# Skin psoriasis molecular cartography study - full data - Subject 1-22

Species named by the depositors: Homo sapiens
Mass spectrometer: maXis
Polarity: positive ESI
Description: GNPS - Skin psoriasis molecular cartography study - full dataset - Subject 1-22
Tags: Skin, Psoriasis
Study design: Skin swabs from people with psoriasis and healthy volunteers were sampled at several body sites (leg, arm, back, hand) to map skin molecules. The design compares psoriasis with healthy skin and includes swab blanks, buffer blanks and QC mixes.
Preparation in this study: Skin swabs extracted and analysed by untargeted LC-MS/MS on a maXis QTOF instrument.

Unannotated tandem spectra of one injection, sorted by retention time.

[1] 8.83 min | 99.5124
(88.0020, 42)
(97.0186, 67)
(99.5094, 100)

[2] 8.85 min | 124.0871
(83.0605, 17)
(124.0869, 100)

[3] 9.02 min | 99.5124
(77.9332, 57)
(88.0038, 77)
(97.0092, 100)
(98.0099, 78)

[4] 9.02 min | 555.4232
(109.1000, 8)
(119.0906, 7)
(164.0725, 8)
(179.0649, 6)
(188.1092, 8)
(189.1166, 6)
(227.1286, 7)
(281.2188, 9)
(301.2730, 7)
(344.7735, 7)
(383.4053, 8)
(397.3470, 7)
(411.0486, 6)
(425.2433, 7)
(428.4757, 6)
(511.2693, 6)
(533.3484, 6)
(537.4296, 6)
(539.4443, 7)
(552.2490, 6)
(553.3972, 12)
(555.4207, 100)

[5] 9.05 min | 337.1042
(125.1359, 29)
(149.1355, 47)
(151.0913, 75)
(168.0382, 31)
(183.0050, 54)
(184.8869, 89)
(218.8642, 49)
(219.2202, 43)
(253.0395, 60)
(254.1824, 52)
(256.2721, 29)
(267.1545, 100)
(267.9024, 39)
(272.0867, 54)
(279.1726, 23)
(291.3499, 66)
(303.6831, 66)
(318.9149, 46)
(321.1447, 55)
(322.3179, 20)
(335.0942, 57)
(335.2252, 23)

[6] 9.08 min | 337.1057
(151.0963, 22)
(223.2505, 8)
(248.8795, 12)
(309.8916, 15)
(321.3231, 15)
(322.3216, 22)
(335.1792, 20)
(335.2145, 15)
(335.3528, 12)
(337.1040, 100)

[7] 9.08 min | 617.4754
(93.0653, 33)
(99.0797, 41)
(109.0981, 41)
(158.1308, 49)
(189.1197, 40)
(190.1188, 35)
(293.2159, 37)
(315.7280, 35)
(335.1808, 60)
(361.1992, 36)
(365.3253, 41)
(391.3289, 37)
(393.3508, 59)
(409.3424, 72)
(411.3571, 52)
(424.7153, 32)
(425.3547, 39)
(427.3558, 100)
(430.3838, 38)
(431.3039, 43)
(581.4454, 33)
(597.4492, 55)

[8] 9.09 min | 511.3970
(82.0689, 5)
(99.0500, 5)
(133.0888, 6)
(142.9381, 23)
(144.9532, 4)
(160.9520, 9)
(179.1104, 4)
(191.1096, 4)
(193.1211, 4)
(209.0338, 5)
(209.1200, 5)
(211.1552, 4)
(283.1762, 5)
(284.2980, 5)
(358.2508, 6)
(366.3748, 5)
(382.3306, 5)
(423.2786, 4)
(466.9385, 4)
(469.3703, 4)
(494.4025, 5)
(511.3994, 100)

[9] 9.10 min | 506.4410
(85.0967, 35)
(109.0608, 38)
(111.0818, 42)
(145.1064, 38)
(151.1940, 45)
(165.0878, 40)
(171.1348, 52)
(190.8706, 38)
(227.2017, 100)
(273.2194, 40)
(283.1829, 52)
(286.0907, 41)
(314.3131, 40)
(363.1362, 48)
(367.2162, 41)
(369.3526, 40)
(414.0493, 38)
(460.8500, 40)
(465.1552, 39)
(469.3700, 39)
(476.2851, 38)
(489.8073, 80)

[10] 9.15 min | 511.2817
(101.0583, 10)
(113.0579, 11)
(142.9384, 100)
(144.9350, 15)
(147.1177, 9)
(160.9531, 12)
(189.1606, 9)
(193.1252, 12)
(194.1307, 12)
(211.1317, 11)
(214.1491, 11)
(225.1168, 8)
(334.2433, 9)
(342.8609, 9)
(342.9051, 9)
(371.2002, 11)
(381.3485, 9)
(397.8246, 10)
(469.3665, 11)
(490.1681, 9)
(492.4330, 9)
(511.2840, 14)

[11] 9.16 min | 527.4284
(81.0688, 1)
(83.0624, 1)
(142.9340, 3)
(145.1088, 2)
(149.0918, 2)
(194.1225, 2)
(217.1560, 2)
(217.2029, 2)
(225.1168, 1)
(226.9579, 1)
(256.3009, 2)
(263.2794, 1)
(268.2606, 1)
(293.1580, 2)
(311.2859, 2)
(317.6773, 1)
(465.7579, 2)
(479.3747, 2)
(486.7324, 1)
(511.2849, 3)
(525.4172, 2)
(527.4290, 100)

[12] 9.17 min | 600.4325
(81.0306, 23)
(115.1111, 100)
(117.0902, 36)
(159.1198, 19)
(173.1167, 18)
(173.1556, 82)
(175.1342, 21)
(186.1244, 19)
(214.1549, 66)
(231.1947, 35)
(233.1743, 28)
(243.1800, 19)
(243.1948, 19)
(257.1896, 18)
(284.8177, 31)
(301.2148, 18)
(317.1798, 37)
(347.2769, 24)
(429.2737, 27)
(457.3317, 19)
(485.3403, 20)
(567.2720, 20)

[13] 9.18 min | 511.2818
(84.0892, 10)
(102.1042, 11)
(129.0554, 11)
(133.1034, 10)
(137.0949, 11)
(142.9391, 78)
(143.9396, 10)
(161.1298, 12)
(175.1150, 10)
(195.1347, 10)
(207.7768, 10)
(211.1363, 100)
(212.1560, 11)
(231.2003, 11)
(268.8176, 12)
(298.2618, 11)
(337.7379, 12)
(383.3398, 10)
(470.3814, 15)
(471.3908, 10)
(508.3033, 11)
(511.2809, 32)

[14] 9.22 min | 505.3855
(159.1147, 44)
(177.1178, 26)
(231.7900, 28)
(291.8556, 28)
(312.8977, 27)
(318.7942, 28)
(378.1301, 25)
(385.3427, 31)
(426.3262, 27)
(453.8435, 37)
(456.3839, 25)
(461.3081, 41)
(462.3180, 28)
(463.3068, 24)
(467.8106, 23)
(468.3913, 27)
(483.8505, 28)
(489.8083, 58)
(502.3305, 23)
(502.3728, 28)
(503.3357, 25)
(505.3886, 100)

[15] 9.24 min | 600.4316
(103.0162, 41)
(109.0631, 41)
(115.1133, 41)
(117.0919, 64)
(167.1093, 41)
(173.1548, 59)
(175.1321, 74)
(185.1365, 100)
(211.1227, 41)
(231.2041, 46)
(231.2127, 52)
(243.1717, 48)
(257.2183, 42)
(264.1769, 47)
(317.1692, 49)
(319.2240, 44)
(377.9370, 42)
(388.3183, 47)
(395.3666, 66)
(413.3767, 77)
(501.2775, 43)
(540.7479, 41)

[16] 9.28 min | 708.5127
(117.0904, 24)
(125.0337, 24)
(161.8347, 24)
(185.1575, 27)
(216.9248, 23)
(251.0491, 26)
(269.2189, 23)
(286.8412, 27)
(327.0811, 33)
(328.0900, 29)
(362.2695, 27)
(439.1972, 34)
(440.2032, 36)
(478.4049, 24)
(551.3368, 36)
(587.4147, 24)
(607.3876, 28)
(663.4552, 100)
(686.4941, 26)
(705.4852, 27)
(706.5072, 36)
(708.5138, 60)

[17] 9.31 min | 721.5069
(117.0904, 51)
(119.0930, 29)
(133.0886, 30)
(151.1110, 30)
(195.1071, 29)
(213.0133, 30)
(262.1937, 31)
(264.8399, 29)
(289.2434, 28)
(375.1983, 29)
(383.1429, 46)
(439.2013, 54)
(495.2642, 85)
(520.3499, 32)
(551.3192, 46)
(607.3844, 30)
(641.4634, 30)
(685.4382, 100)
(685.4987, 30)
(719.4233, 30)
(719.4987, 44)
(721.5045, 74)

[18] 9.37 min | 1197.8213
(186.8871, 30)
(283.2596, 25)
(361.8604, 35)
(413.3697, 26)
(458.3224, 28)
(477.2918, 25)
(478.8348, 34)
(529.3777, 25)
(531.4453, 25)
(534.3870, 24)
(535.3936, 100)
(536.4009, 29)
(548.3089, 25)
(684.9055, 25)
(685.4335, 95)
(686.4485, 32)
(687.4362, 33)
(692.9304, 29)
(815.5269, 27)
(922.7018, 36)
(928.8775, 26)
(1194.8291, 27)

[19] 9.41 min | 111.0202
(92.9463, 100)

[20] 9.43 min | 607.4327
(80.8774, 11)
(155.0288, 16)
(202.9877, 11)
(207.2098, 12)
(217.1911, 15)
(221.1998, 14)
(239.1047, 15)
(272.8613, 13)
(275.8874, 14)
(281.2225, 15)
(285.2473, 12)
(297.1950, 12)
(347.2071, 12)
(390.4523, 16)
(396.3628, 14)
(407.3294, 12)
(412.3762, 12)
(468.7917, 13)
(530.3920, 17)
(604.5843, 12)
(605.4435, 18)
(607.4320, 100)

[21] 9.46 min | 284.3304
(80.9472, 13)
(90.9733, 13)
(115.9637, 11)
(116.9850, 7)
(130.0444, 14)
(135.0912, 8)
(151.0303, 13)
(188.1177, 8)
(216.9305, 10)
(220.8747, 12)
(226.0753, 9)
(230.8800, 10)
(232.8598, 7)
(233.9014, 8)
(238.8957, 7)
(243.8869, 16)
(251.9163, 18)
(261.9013, 15)
(263.9023, 13)
(269.1795, 10)
(279.9094, 24)
(284.3330, 100)

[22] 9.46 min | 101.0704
(101.0710, 100)

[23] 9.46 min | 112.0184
(83.0588, 41)
(88.0021, 33)
(97.0109, 100)
(98.0061, 30)
(101.0104, 41)
(109.0191, 39)
(110.0168, 45)

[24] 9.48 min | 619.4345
(139.0500, 10)
(151.0766, 12)
(161.1322, 11)
(171.1379, 16)
(175.1496, 11)
(190.1105, 13)
(199.1687, 16)
(207.1238, 13)
(221.1849, 10)
(222.0579, 12)
(231.1518, 11)
(261.9134, 11)
(263.1625, 10)
(269.2544, 15)
(281.1891, 12)
(283.2630, 10)
(307.1782, 11)
(543.5943, 11)
(601.4988, 10)
(617.4283, 12)
(617.4954, 11)
(619.4359, 100)

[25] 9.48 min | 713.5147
(115.0705, 8)
(133.1044, 10)
(142.9425, 8)
(232.9112, 9)
(261.1932, 9)
(262.2481, 8)
(269.2772, 8)
(283.2563, 8)
(339.1933, 10)
(348.7904, 12)
(373.1982, 9)
(377.7938, 8)
(429.2583, 12)
(478.7320, 8)
(542.7835, 8)
(708.9301, 9)
(710.7415, 8)
(710.9641, 10)
(711.4995, 9)
(711.5573, 12)
(711.6377, 8)
(713.5164, 100)

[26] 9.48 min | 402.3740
(120.9878, 30)
(168.0382, 21)
(184.8896, 19)
(190.9007, 23)
(216.9275, 26)
(274.8844, 25)
(278.8305, 19)
(302.8280, 24)
(304.8205, 16)
(309.2583, 28)
(312.0894, 14)
(312.3142, 31)
(380.8331, 25)
(385.1710, 20)
(400.3161, 22)
(400.4218, 27)
(402.3782, 100)

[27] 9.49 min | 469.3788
(82.9446, 33)
(89.0570, 34)
(162.9085, 28)
(174.1670, 52)
(185.8829, 21)
(189.0020, 14)
(207.1010, 32)
(231.0944, 47)
(283.1760, 34)
(337.0950, 34)
(337.8107, 35)
(344.7664, 25)
(352.8019, 61)
(353.8804, 49)
(395.3817, 26)
(405.8181, 26)
(411.3271, 42)
(424.7110, 12)
(449.2896, 36)
(451.3652, 26)
(467.3636, 45)
(469.3801, 100)

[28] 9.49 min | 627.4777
(90.9752, 19)
(131.0756, 20)
(158.1232, 18)
(159.1448, 25)
(173.1584, 18)
(175.1338, 17)
(184.8896, 18)
(217.1676, 18)
(225.0451, 20)
(265.1826, 21)
(313.3022, 16)
(318.1876, 21)
(330.2500, 18)
(345.2058, 27)
(364.0154, 17)
(368.7643, 19)
(467.3378, 20)
(506.8563, 19)
(539.6618, 20)
(625.3217, 17)
(625.4805, 17)
(627.4825, 100)

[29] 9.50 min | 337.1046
(194.9181, 12)
(208.2097, 14)
(222.0106, 9)
(258.8692, 13)
(267.1936, 12)
(290.9565, 4)
(291.2549, 8)
(319.2133, 15)
(319.2595, 10)
(321.3515, 5)
(323.2430, 16)
(335.1925, 14)
(335.4073, 8)
(337.1038, 100)

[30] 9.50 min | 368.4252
(144.0952, 13)
(182.8732, 7)
(184.8873, 12)
(185.8911, 5)
(228.8726, 7)
(232.8991, 8)
(255.1119, 13)
(270.0641, 9)
(289.7099, 9)
(320.8528, 12)
(320.9204, 9)
(340.8026, 11)
(351.2452, 9)
(362.8558, 8)
(366.1502, 11)
(366.3861, 7)
(368.4245, 100)

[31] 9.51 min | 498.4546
(80.9543, 28)
(90.9809, 31)
(131.0688, 29)
(214.1782, 29)
(227.2035, 31)
(242.2099, 48)
(244.2160, 28)
(250.2581, 25)
(270.2429, 100)
(271.2499, 27)
(283.2664, 38)
(284.8183, 25)
(298.2790, 71)
(298.3270, 37)
(299.2806, 33)
(326.3109, 33)
(344.3150, 26)
(384.0211, 27)
(413.1153, 28)
(440.9936, 28)
(480.5374, 27)
(495.4195, 29)

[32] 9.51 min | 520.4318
(158.9693, 77)
(190.9035, 30)
(190.9420, 55)
(191.9074, 43)
(192.8725, 36)
(216.9275, 65)
(226.2127, 50)
(226.9429, 52)
(242.2095, 48)
(263.7053, 44)
(270.2424, 52)
(270.3091, 31)
(282.2803, 37)
(298.2744, 81)
(307.0738, 44)
(308.8495, 48)
(326.3097, 48)
(358.7475, 30)
(364.1938, 31)
(452.8151, 42)
(455.1891, 35)
(520.4333, 100)

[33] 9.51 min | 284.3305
(80.9525, 12)
(115.9663, 15)
(174.8604, 12)
(192.8808, 12)
(210.8801, 10)
(216.9231, 14)
(220.0187, 18)
(228.8967, 14)
(251.9056, 10)
(256.8963, 20)
(262.8957, 17)
(269.2578, 13)
(279.9107, 15)
(284.3327, 100)

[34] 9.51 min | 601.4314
(87.0443, 36)
(119.0886, 36)
(131.0711, 31)
(171.1385, 100)
(226.9531, 66)
(282.2703, 31)
(284.6969, 33)
(284.8248, 36)
(293.2090, 34)
(304.2690, 32)
(317.1802, 31)
(330.8754, 38)
(344.7555, 39)
(368.3293, 31)
(368.8713, 37)
(377.2223, 35)
(395.3684, 59)
(412.3722, 40)
(564.4628, 35)
(591.3716, 38)
(598.3632, 33)
(598.4392, 51)

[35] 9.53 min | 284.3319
(80.9480, 17)
(116.9722, 11)
(126.9662, 11)
(127.0760, 20)
(148.9391, 14)
(167.9998, 17)
(240.8788, 11)
(250.9161, 12)
(253.9039, 17)
(253.9292, 6)
(260.8564, 14)
(261.8881, 15)
(279.9109, 15)
(281.1128, 6)
(284.3311, 100)

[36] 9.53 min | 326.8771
(84.0255, 57)
(90.9771, 60)
(107.9674, 47)
(151.1502, 49)
(158.9663, 100)
(160.9079, 46)
(202.8690, 54)
(217.8804, 41)
(220.8660, 44)
(229.8935, 56)
(233.8947, 52)
(238.8775, 64)
(246.9141, 34)
(251.9153, 44)
(261.8967, 45)
(262.8863, 30)
(263.8800, 34)
(279.9117, 51)
(281.9033, 40)
(284.8214, 88)
(284.9120, 45)
(326.8741, 39)

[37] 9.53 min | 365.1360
(83.0860, 45)
(184.8899, 35)
(201.1229, 36)
(226.9494, 42)
(245.2301, 42)
(271.0482, 47)
(321.0775, 47)
(321.8624, 44)
(326.3424, 39)
(345.7643, 41)
(363.2086, 46)
(365.1357, 100)

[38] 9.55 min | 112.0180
(99.5115, 54)
(101.0883, 18)
(101.1983, 20)
(101.3303, 14)
(102.2148, 24)
(108.5201, 100)
(109.1978, 22)
(110.4603, 16)

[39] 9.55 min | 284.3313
(80.9615, 10)
(95.0588, 12)
(115.9616, 9)
(169.0396, 2)
(187.0177, 16)
(192.8725, 10)
(215.0607, 11)
(215.8923, 10)
(216.9217, 12)
(217.0008, 8)
(220.8717, 11)
(228.8967, 11)
(230.8981, 7)
(233.8967, 12)
(234.9332, 13)
(243.8776, 12)
(249.1555, 11)
(261.8929, 21)
(262.8913, 13)
(279.9061, 14)
(281.8964, 8)
(284.3322, 100)

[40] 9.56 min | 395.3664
(90.9763, 32)
(93.0691, 16)
(95.0829, 25)
(96.0928, 21)
(106.0712, 30)
(111.1195, 18)
(120.9835, 20)
(131.0825, 16)
(145.1032, 20)
(151.1525, 25)
(158.9636, 32)
(199.1541, 20)
(201.0269, 20)
(226.9516, 33)
(231.2124, 20)
(315.3078, 21)
(322.7858, 18)
(332.8202, 19)
(338.1179, 17)
(360.7649, 19)
(374.2130, 18)
(395.3692, 100)

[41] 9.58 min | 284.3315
(115.9615, 11)
(118.0690, 9)
(184.8936, 7)
(202.8744, 7)
(213.9076, 12)
(216.9289, 10)
(217.0768, 8)
(228.8966, 6)
(230.8648, 7)
(231.8748, 9)
(233.9043, 11)
(234.8965, 12)
(239.1445, 11)
(251.9108, 17)
(256.9090, 7)
(261.8980, 13)
(262.2159, 7)
(263.8860, 8)
(270.0444, 4)
(279.9071, 9)
(281.9029, 9)
(284.3311, 100)

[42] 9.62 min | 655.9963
(101.0943, 15)
(101.1163, 21)
(115.1131, 55)
(116.1136, 15)
(117.0925, 15)
(173.1552, 100)
(174.1592, 17)
(178.8843, 16)
(185.1373, 26)
(214.1537, 48)
(231.1958, 23)
(234.1781, 16)
(243.1758, 29)
(272.7210, 17)
(291.2176, 18)
(371.2358, 19)
(385.2492, 15)
(387.2574, 16)
(497.8074, 15)
(523.3876, 24)
(532.4496, 20)
(543.3906, 22)

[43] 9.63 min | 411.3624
(90.9752, 9)
(99.0223, 12)
(111.1153, 8)
(146.0971, 9)
(157.1001, 8)
(189.0075, 8)
(207.0753, 7)
(208.8929, 11)
(216.9285, 10)
(226.9459, 7)
(236.9210, 6)
(250.2613, 7)
(329.1853, 8)
(365.2987, 7)
(367.2771, 8)
(377.2687, 7)
(378.4202, 11)
(395.3819, 10)
(396.4222, 7)
(409.2375, 8)
(409.3340, 11)
(411.3618, 100)

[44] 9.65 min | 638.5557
(85.1022, 24)
(113.1390, 31)
(127.1477, 25)
(129.0805, 29)
(141.1656, 24)
(153.0895, 26)
(163.1194, 23)
(197.2288, 24)
(199.1771, 28)
(215.1832, 25)
(271.1205, 22)
(300.0533, 31)
(313.3120, 31)
(359.2751, 27)
(371.3509, 22)
(385.2338, 23)
(456.8771, 27)
(544.8888, 24)
(621.5255, 62)
(622.5297, 23)
(636.5239, 23)
(638.5551, 100)

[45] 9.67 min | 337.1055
(220.8748, 30)
(230.8711, 23)
(268.8471, 16)
(290.9736, 29)
(294.8898, 25)
(335.1928, 23)
(337.1025, 100)

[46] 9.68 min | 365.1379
(82.9447, 54)
(85.1022, 47)
(98.9848, 54)
(159.9661, 50)
(168.9777, 43)
(184.8832, 44)
(184.9087, 60)
(185.8913, 66)
(196.9775, 45)
(198.8681, 60)
(226.9618, 50)
(229.9176, 61)
(243.0960, 53)
(252.8785, 43)
(295.2245, 50)
(319.2810, 43)
(320.8672, 38)
(323.0146, 59)
(344.2133, 44)
(347.2888, 49)
(363.2387, 79)
(365.1409, 100)

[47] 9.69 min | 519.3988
(140.0741, 28)
(157.1201, 29)
(169.9196, 25)
(190.9053, 23)
(191.8882, 25)
(192.8974, 26)
(208.9132, 31)
(216.9286, 44)
(218.9174, 44)
(226.9453, 29)
(263.1641, 97)
(284.9017, 22)
(295.2073, 30)
(295.2996, 25)
(308.8337, 24)
(340.6817, 24)
(352.7971, 29)
(381.3458, 25)
(500.3568, 28)
(517.3724, 23)
(517.4786, 25)
(519.4008, 100)

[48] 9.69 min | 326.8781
(80.9204, 38)
(90.9830, 34)
(132.9853, 20)
(158.9648, 100)
(162.9061, 29)
(184.8898, 31)
(210.8812, 49)
(217.8891, 29)
(220.8689, 26)
(227.9924, 23)
(233.0753, 37)
(243.8777, 37)
(249.9030, 35)
(261.8972, 69)
(262.8926, 38)
(270.1851, 24)
(279.9047, 34)
(281.8951, 57)
(286.9051, 32)
(325.1367, 31)
(325.2048, 29)
(325.2766, 25)

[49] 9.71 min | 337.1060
(91.0721, 12)
(181.0528, 16)
(184.8846, 21)
(190.8984, 26)
(269.0658, 22)
(276.8761, 15)
(279.1566, 21)
(284.2414, 8)
(291.1740, 28)
(294.9413, 47)
(319.2494, 36)
(335.2514, 20)
(335.2769, 22)
(337.1045, 100)

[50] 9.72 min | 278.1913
(82.9502, 47)
(90.9772, 39)
(105.0766, 40)
(117.0690, 31)
(129.0671, 41)
(161.0669, 35)
(178.0746, 44)
(185.0116, 44)
(191.0825, 43)
(203.0890, 79)
(206.1099, 53)
(207.1014, 33)
(218.1066, 29)
(232.1205, 31)
(233.1302, 48)
(261.8947, 28)
(278.1931, 100)

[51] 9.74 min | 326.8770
(90.9783, 74)
(116.0688, 43)
(158.9640, 100)
(192.8700, 21)
(194.8601, 23)
(212.8829, 27)
(227.1169, 30)
(233.9031, 30)
(251.9122, 40)
(256.9604, 28)
(257.9620, 25)
(260.9046, 40)
(261.8949, 43)
(263.9026, 20)
(268.1437, 30)
(280.9030, 34)
(281.8984, 23)
(286.3231, 23)
(309.1679, 30)
(311.2407, 23)
(325.2696, 27)
(325.3270, 27)

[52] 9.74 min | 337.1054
(155.1405, 50)
(169.0166, 34)
(169.0476, 37)
(176.9726, 28)
(190.9151, 54)
(200.9482, 33)
(221.8925, 47)
(236.1295, 32)
(276.8727, 49)
(297.1954, 28)
(297.2536, 31)
(315.9651, 36)
(319.3026, 28)
(337.1054, 100)

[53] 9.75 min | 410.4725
(90.9810, 25)
(179.0893, 21)
(206.8983, 17)
(211.0624, 15)
(216.9263, 17)
(226.9492, 19)
(235.2719, 30)
(240.9097, 18)
(242.9350, 9)
(244.9159, 13)
(258.2526, 19)
(284.2950, 17)
(302.8251, 10)
(342.7804, 14)
(346.2303, 16)
(353.3128, 21)
(366.0138, 16)
(368.7764, 24)
(388.7028, 21)
(392.3170, 14)
(408.1650, 11)
(410.4740, 100)

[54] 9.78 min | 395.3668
(81.0724, 22)
(90.9775, 28)
(95.0860, 16)
(109.1002, 19)
(135.1161, 21)
(139.1462, 18)
(143.0852, 17)
(145.1018, 17)
(158.9625, 19)
(159.1138, 36)
(163.1421, 16)
(175.1536, 17)
(187.1476, 19)
(191.0217, 16)
(200.1456, 17)
(200.8663, 20)
(201.1621, 16)
(211.1497, 17)
(226.9521, 32)
(247.2888, 17)
(261.1452, 16)
(395.3679, 100)

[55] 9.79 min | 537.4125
(163.0304, 12)
(181.0979, 13)
(198.8596, 15)
(216.9163, 16)
(262.8925, 17)
(270.2439, 12)
(272.2476, 13)
(279.2325, 18)
(284.8156, 12)
(287.8992, 11)
(298.8629, 13)
(306.7987, 11)
(323.1073, 16)
(342.8683, 16)
(347.2479, 12)
(369.2036, 12)
(470.7609, 11)
(525.9969, 20)
(527.5071, 15)
(535.3481, 12)
(535.4464, 18)
(537.4109, 100)

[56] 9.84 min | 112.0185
(99.5148, 60)
(100.5096, 45)
(105.5150, 22)
(106.0160, 32)
(108.5188, 100)
(108.8097, 12)
(109.0191, 50)
(109.5130, 81)

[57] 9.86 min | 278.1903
(82.9468, 26)
(90.9770, 31)
(91.0529, 16)
(92.0668, 8)
(105.0866, 21)
(178.0715, 15)
(205.1019, 23)
(220.8687, 24)
(233.1348, 37)
(234.1379, 49)
(236.8903, 20)
(259.9321, 28)
(278.1940, 100)

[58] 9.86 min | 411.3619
(82.9446, 39)
(190.8981, 39)
(191.9046, 30)
(216.9157, 31)
(226.9518, 43)
(243.9333, 17)
(275.2801, 39)
(355.0631, 8)
(365.8192, 21)
(367.3379, 23)
(367.7419, 35)
(408.0919, 17)
(409.3660, 26)
(411.3583, 100)

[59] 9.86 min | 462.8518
(98.9985, 51)
(114.1320, 33)
(123.9401, 33)
(147.0091, 29)
(150.9496, 49)
(158.9666, 94)
(184.2117, 48)
(200.9535, 58)
(202.9508, 28)
(225.8779, 28)
(226.9536, 100)
(261.1129, 27)
(296.8694, 30)
(325.7855, 16)
(326.8820, 45)
(379.0507, 15)
(404.2018, 33)
(420.8360, 29)
(421.3476, 53)
(426.3965, 35)
(446.8111, 32)
(455.9975, 17)

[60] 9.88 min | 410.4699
(95.0936, 22)
(109.0980, 19)
(145.1038, 11)
(201.1450, 18)
(216.9200, 21)
(218.9170, 15)
(238.9046, 13)
(240.0244, 16)
(273.8930, 18)
(277.1367, 15)
(335.8549, 17)
(337.0692, 19)
(363.3062, 14)
(380.8988, 11)
(383.8298, 24)
(385.0966, 13)
(396.1526, 21)
(398.0026, 15)
(399.0384, 15)
(399.1019, 7)
(399.2608, 10)
(410.4740, 100)

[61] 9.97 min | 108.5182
(77.9983, 11)
(87.0028, 27)
(89.0084, 13)
(89.9617, 9)
(90.9486, 13)
(95.9680, 17)
(96.0070, 15)
(97.0152, 20)
(98.0148, 100)
(105.0133, 15)
(106.0159, 12)

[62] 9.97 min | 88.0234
(74.9371, 33)
(79.0181, 100)
(88.0229, 14)

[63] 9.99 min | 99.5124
(74.9353, 16)
(78.9368, 11)
(79.0191, 25)
(81.9788, 10)
(87.0036, 46)
(88.0037, 22)
(88.0224, 84)
(88.9876, 11)
(89.0025, 12)
(94.9444, 10)
(94.9967, 11)
(96.0098, 50)
(97.0093, 100)
(97.0288, 70)
(98.0086, 21)

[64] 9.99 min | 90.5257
(78.9987, 14)
(79.0175, 87)
(79.0375, 19)
(87.0054, 16)
(87.9144, 4)
(88.0226, 100)
(89.0213, 19)

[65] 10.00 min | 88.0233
(79.0181, 100)
(86.0050, 49)
(88.0208, 72)
